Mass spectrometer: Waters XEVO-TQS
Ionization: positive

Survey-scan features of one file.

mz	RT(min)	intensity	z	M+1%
489.605	5.27	7.2e6	-	-
518.474	5.33	7.4e6	-	-
516.362	5.38	8.3e6	-	-
628.507	5.43	1.0e7	-	-
606.616	5.43	7.6e6	-	-
666.912	5.43	6.4e6	-	-
578.708	5.48	1.1e7	-	-
798.703	5.48	9.2e6	-	-
628.123	5.48	9.0e6	-	-
561.873	5.48	8.5e6	-	-
564.178	5.48	7.9e6	-	-
607.960	5.48	6.8e6	-	-
752.426	5.54	8.3e6	-	-
608.024	5.54	6.4e6	-	-
584.661	5.59	7.9e6	-	-
608.408	5.59	7.7e6	-	-
446.589	5.59	7.5e6	-	-
797.679	5.59	6.8e6	-	-
711.398	5.64	7.6e6	-	-
518.538	5.64	6.9e6	-	-
496.454	5.69	1.0e7	-	-
606.360	5.69	8.9e6	-	-
584.021	5.69	8.4e6	-	-
606.488	5.69	7.7e6	-	-
535.245	5.69	7.5e6	-	-
150.060	5.69	7.2e6	-	-
562.642	5.69	6.9e6	-	-
628.315	5.75	9.6e6	-	-
474.114	5.75	8.4e6	-	-
622.875	5.75	8.0e6	-	-
326.113	5.75	7.9e6	-	-
623.131	5.75	7.4e6	-	-
798.383	5.80	1.3e7	-	-
622.746	5.80	9.1e6	-	-
622.938	5.80	7.8e6	-	-
666.976	5.80	7.3e6	-	-
628.251	5.80	6.9e6	-	-
608.152	5.85	9.1e6	-	-
623.067	5.85	8.0e6	-	-
623.259	5.85	7.6e6	-	-
564.370	5.85	7.3e6	-	-
651.934	5.85	6.4e6	-	-
754.730	5.91	8.6e6	-	-
622.810	5.91	8.3e6	-	-
117.665	5.91	7.9e6	-	-
564.114	5.91	7.2e6	-	-
798.447	5.96	1.1e7	-	-
326.433	5.96	8.3e6	-	-
326.049	5.96	7.5e6	-	-
578.964	5.96	7.2e6	-	-
326.498	5.96	7.0e6	-	-
563.986	5.96	6.9e6	-	-
562.001	6.01	6.5e6	-	-
753.706	6.06	1.0e7	-	-
628.187	6.06	9.3e6	-	-
666.848	6.06	6.4e6	-	-
842.227	6.12	8.3e6	-	-
487.877	6.12	6.9e6	-	-
401.715	6.17	8.7e6	-	-
753.642	6.17	7.4e6	-	-
516.362	6.17	6.5e6	-	-
652.062	6.17	6.4e6	-	-
754.474	6.22	1.3e7	-	-
240.522	6.22	8.0e6	-	-
520.331	6.22	6.4e6	-	-
798.191	6.27	1.2e7	-	-
583.957	6.27	7.7e6	-	-
652.126	6.27	7.6e6	-	-
667.296	6.27	6.1e6	-	-
665.632	6.33	1.1e7	-	-
666.784	6.33	7.9e6	-	-
606.104	6.33	7.6e6	-	-
518.474	6.33	7.5e6	-	-
608.280	6.33	7.4e6	-	-
667.040	6.33	6.7e6	-	-
667.168	6.33	6.2e6	-	-
652.382	6.38	6.9e6	-	-
490.565	6.43	1.2e7	-	-
608.088	6.43	7.3e6	-	-
326.498	6.49	7.3e6	-	-
667.232	6.49	7.1e6	-	-
608.024	6.49	6.6e6	-	-
540.174	6.54	9.5e6	-	-
563.986	6.54	8.4e6	-	-
623.259	6.54	7.7e6	-	-
325.985	6.54	6.2e6	-	-
562.578	6.64	8.0e6	-	-
652.190	6.64	7.8e6	-	-
652.254	6.64	7.0e6	-	-
516.298	6.64	6.9e6	-	-
798.831	6.64	6.8e6	-	-
623.451	6.64	6.7e6	-	-
518.282	6.70	9.1e6	-	-
666.848	6.70	7.3e6	-	-
623.387	6.70	6.9e6	-	-
628.123	6.70	6.7e6	-	-
357.993	6.75	7.8e6	-	-
474.498	6.75	7.2e6	-	-
608.216	6.75	7.0e6	-	-
326.369	6.75	6.7e6	-	-
